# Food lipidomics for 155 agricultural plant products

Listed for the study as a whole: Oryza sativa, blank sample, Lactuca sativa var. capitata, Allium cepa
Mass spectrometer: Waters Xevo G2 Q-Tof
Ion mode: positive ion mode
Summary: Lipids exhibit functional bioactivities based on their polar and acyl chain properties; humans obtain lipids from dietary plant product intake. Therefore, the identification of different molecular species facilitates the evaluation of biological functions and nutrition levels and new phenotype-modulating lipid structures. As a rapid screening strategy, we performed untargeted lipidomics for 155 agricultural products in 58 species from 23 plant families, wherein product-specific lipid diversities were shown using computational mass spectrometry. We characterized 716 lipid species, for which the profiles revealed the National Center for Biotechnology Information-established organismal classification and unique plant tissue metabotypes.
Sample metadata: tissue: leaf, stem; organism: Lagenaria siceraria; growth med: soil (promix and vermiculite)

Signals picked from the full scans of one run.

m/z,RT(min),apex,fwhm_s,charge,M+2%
994.8634,7.57,1.4e3,6,-,-
409.3801,7.57,7.4e2,15,-,-
538.5594,7.57,7.1e2,11,-,-
543.4931,7.57,6.6e2,9,-,-
891.5574,7.57,5.4e2,14,-,-
129.1037,7.57,5.0e2,36,-,-
540.4418,7.57,4.4e2,5,-,-
974.7850,7.57,3.2e2,24,-,-
759.5634,7.58,6.2e2,5,-,-
1182.7630,7.58,4.7e2,4,-,-
338.3370,7.58,4.2e2,21,-,-
279.1561,7.58,4.1e2,10,-,-
710.4717,7.59,6.0e2,24,-,-
745.5824,7.59,5.8e2,11,-,-
923.7989,7.59,5.6e2,6,-,-
994.8173,7.59,5.2e2,12,-,-
883.7382,7.59,5.2e2,11,-,-
645.3606,7.59,5.1e2,7,-,-
940.7899,7.59,3.5e2,10,-,-
890.5240,7.59,3.3e2,11,-,-
147.9314,7.60,1.5e3,13,-,-
190.9572,7.60,1.2e3,11,-,-
188.9574,7.60,1.1e3,10,-,-
543.4884,7.60,7.5e2,6,-,-
413.3153,7.60,5.8e2,7,-,-
521.5265,7.60,5.1e2,7,-,-
269.2272,7.60,4.9e2,6,-,-
693.4483,7.60,3.6e2,18,1,-
688.4742,7.61,1.3e3,20,-,-
579.4178,7.61,8.8e2,11,-,-
569.4364,7.61,8.0e2,8,-,-
671.4630,7.61,5.7e2,13,-,-
713.4963,7.61,5.6e2,14,-,-
573.4780,7.61,5.1e2,11,-,-
177.1633,7.63,1.5e3,13,-,-
444.3757,7.63,1.4e3,13,-,-
445.3798,7.63,1.1e3,16,-,-
391.3343,7.63,1.1e3,10,-,-
714.5042,7.63,8.2e2,4,1,-
757.5653,7.63,4.6e2,10,-,-
758.5628,7.64,1.2e3,20,-,-
540.4505,7.64,1.1e3,6,-,-
688.5026,7.64,1.0e3,20,-,-
268.2171,7.64,9.1e2,6,-,-
643.4280,7.64,6.2e2,12,-,-
699.5107,7.64,6.1e2,9,-,-
780.5313,7.64,6.1e2,13,-,-
691.5032,7.64,6.0e2,16,-,-
782.5739,7.64,5.5e2,24,-,-
716.5268,7.64,4.7e2,13,-,-
410.3860,7.64,4.2e2,8,-,-
149.9301,7.66,1.5e3,14,-,-
754.6922,7.66,1.4e3,9,-,-
712.4847,7.66,1.3e3,35,-,-
203.1797,7.66,1.2e3,15,-,-
597.4287,7.66,1.1e3,7,1,23
625.4192,7.66,7.5e2,8,-,-
792.7164,7.66,7.4e2,9,-,-
873.5669,7.66,6.4e2,8,-,-
392.2838,7.66,6.3e2,11,-,-
890.5435,7.66,5.9e2,11,-,-
552.4287,7.66,5.5e2,8,-,-
781.5446,7.66,4.4e2,15,-,-
870.6316,7.66,4.2e2,9,-,-
580.4278,7.66,3.9e2,9,-,-
747.6106,7.66,3.8e2,20,-,-
1544.1897,7.66,3.6e2,11,-,-
301.2122,7.66,3.5e2,11,-,-
765.6360,7.69,7.7e2,11,-,-
782.7115,7.69,7.2e2,6,-,-
998.8161,7.69,6.6e2,7,-,-
957.6003,7.69,5.3e2,6,-,-
872.7796,7.69,4.3e2,12,-,-
908.5329,7.69,3.7e2,17,-,-
984.8196,7.72,1.5e3,8,-,-
894.5485,7.72,1.4e3,22,-,-
170.1342,7.72,1.0e3,11,-,-
1024.8496,7.72,9.2e2,9,-,-
983.6246,7.72,8.5e2,7,-,-
873.6651,7.72,6.8e2,7,-,-
926.7539,7.72,5.3e2,12,-,-
974.8078,7.72,3.9e2,13,-,-
199.1683,7.75,4.2e2,26,-,-
111.0922,7.78,1.1e3,34,-,-
1052.8437,7.78,4.7e2,6,-,-
142.1252,7.78,3.4e2,12,-,-
994.3248,7.80,1.4e3,5,-,-
818.7064,7.80,1.3e3,9,1,-
780.7185,7.80,1.2e3,11,-,-
1038.8693,7.80,8.6e2,18,-,-
996.3349,7.80,7.2e2,5,-,-
758.5435,7.80,6.5e2,19,-,-
139.1221,7.80,4.0e2,36,-,-
183.1482,7.82,1.0e3,41,-,-
714.5013,7.82,7.2e2,18,-,-
831.7650,7.82,5.8e2,9,-,-
886.7759,7.82,5.0e2,6,-,-
778.7178,7.84,1.2e3,14,-,-
942.8103,7.84,9.8e2,19,1,-
907.5391,7.84,5.4e2,16,-,-
883.7524,7.86,1.2e3,10,-,-
889.5400,7.86,6.1e2,25,2,-
1037.8965,7.90,6.5e2,18,-,-
806.7067,7.90,6.3e2,11,-,-
760.5616,7.90,3.3e2,11,-,-
759.5534,7.90,3.2e2,11,-,-
409.3808,7.93,8.5e2,10,-,-
779.7012,7.93,5.8e2,12,-,-
1023.8888,7.93,3.6e2,18,-,-
907.5092,7.93,3.5e2,12,-,-
671.4483,7.93,3.3e2,15,-,-
1036.8701,7.95,1.4e3,18,1,-
942.7888,7.95,9.3e2,12,-,-
716.5109,7.95,4.5e2,15,-,-
745.6016,7.95,3.9e2,16,-,-
899.5549,7.95,3.7e2,13,-,-
450.3511,7.95,3.4e2,14,-,-
241.2020,7.95,3.3e2,17,-,-
965.7970,7.98,3.2e2,6,-,-
190.9592,8.01,8.2e2,20,-,-
891.5167,8.01,6.7e2,12,-,-
1027.8784,8.01,6.7e2,7,-,-
833.7362,8.01,5.9e2,7,-,-
780.5378,8.01,5.4e2,15,-,-
711.4876,8.01,4.1e2,15,-,-
949.7830,8.01,3.8e2,13,-,-
941.8294,8.02,6.9e2,6,-,-
984.8226,8.02,6.4e2,7,-,-
873.5861,8.02,6.0e2,8,-,-
900.8043,8.02,5.5e2,9,-,-
1014.8317,8.02,5.0e2,8,-,-
910.7892,8.05,1.4e3,10,-,-
966.8401,8.05,8.0e2,8,-,-
796.7186,8.05,5.1e2,9,-,-
188.9534,8.08,8.4e2,6,-,-
712.4934,8.08,7.7e2,8,-,-
1036.8822,8.08,7.4e2,5,-,-
859.7503,8.08,6.0e2,8,-,-
1129.2973,8.08,5.0e2,5,-,-
943.6614,8.08,1.4e3,5,-,-
1130.3287,8.08,7.0e2,3,-,-
715.5081,8.08,5.2e2,5,-,-
941.6629,8.09,9.8e2,5,-,-
963.8118,8.09,9.2e2,9,-,-
149.0220,8.09,8.5e2,6,-,-
1128.3140,8.09,5.5e2,5,-,-
862.7875,8.09,4.8e2,8,-,-
858.7231,8.09,4.0e2,4,-,-
823.7409,8.09,3.6e2,5,-,-
899.5392,8.09,3.4e2,16,-,-
658.6124,8.10,1.2e3,4,-,-
659.6055,8.10,6.4e2,3,-,-
114.0916,8.10,6.2e2,9,-,-
892.5237,8.10,5.8e2,3,-,-
835.7555,8.10,4.0e2,12,-,-
964.8160,8.11,1.3e3,3,1,-
754.7247,8.11,5.4e2,6,1,-
155.1208,8.11,4.2e2,7,-,-
822.7395,8.11,4.0e2,10,-,-
824.7570,8.11,3.9e2,7,-,-
1541.1748,8.11,3.2e2,4,-,-
690.5070,8.12,7.4e2,5,-,-
171.1508,8.12,7.1e2,6,-,-
950.8283,8.12,5.0e2,5,-,-
766.6363,8.14,9.2e2,11,-,-
1241.9992,8.14,6.6e2,4,-,-
1037.8758,8.14,6.0e2,5,-,-
940.8254,8.14,5.3e2,4,-,-
658.6227,8.14,5.1e2,4,-,-
1036.8458,8.14,4.3e2,2,-,-
301.2130,8.14,4.1e2,10,-,-
207.1578,8.14,3.6e2,5,-,-
924.8060,8.15,1.5e3,2,-,-
894.5287,8.15,9.0e2,3,-,-
1240.9808,8.15,9.0e2,3,1,-
688.5025,8.16,8.7e2,5,-,-
886.7750,8.16,4.8e2,4,-,-
1066.9546,8.16,4.0e2,4,-,-
784.5855,8.16,3.6e2,10,-,-
111.0918,8.16,1.1e3,4,-,-
1068.3503,8.16,6.8e2,4,1,-
716.5052,8.16,6.3e2,4,-,-
724.6910,8.16,6.1e2,5,-,-
967.7945,8.16,5.7e2,4,-,-
895.5582,8.16,5.5e2,4,-,-
786.5915,8.16,3.8e2,3,-,-
1070.3381,8.17,1.0e3,5,1,-
170.1271,8.17,8.2e2,10,-,-
149.0252,8.17,7.5e2,10,-,-
773.5081,8.17,7.2e2,2,-,-
279.1620,8.17,5.3e2,10,-,-
759.5401,8.17,4.3e2,5,-,-
1063.9042,8.17,4.3e2,2,-,-
910.7529,8.17,4.2e2,3,-,-
850.7837,8.17,4.0e2,8,-,-
710.6803,8.17,3.5e2,2,-,-
170.1304,8.17,1.2e3,51,-,-
792.5528,8.17,1.2e3,3,-,-
1069.3427,8.17,8.1e2,4,-,-
183.1546,8.17,5.0e2,8,-,-
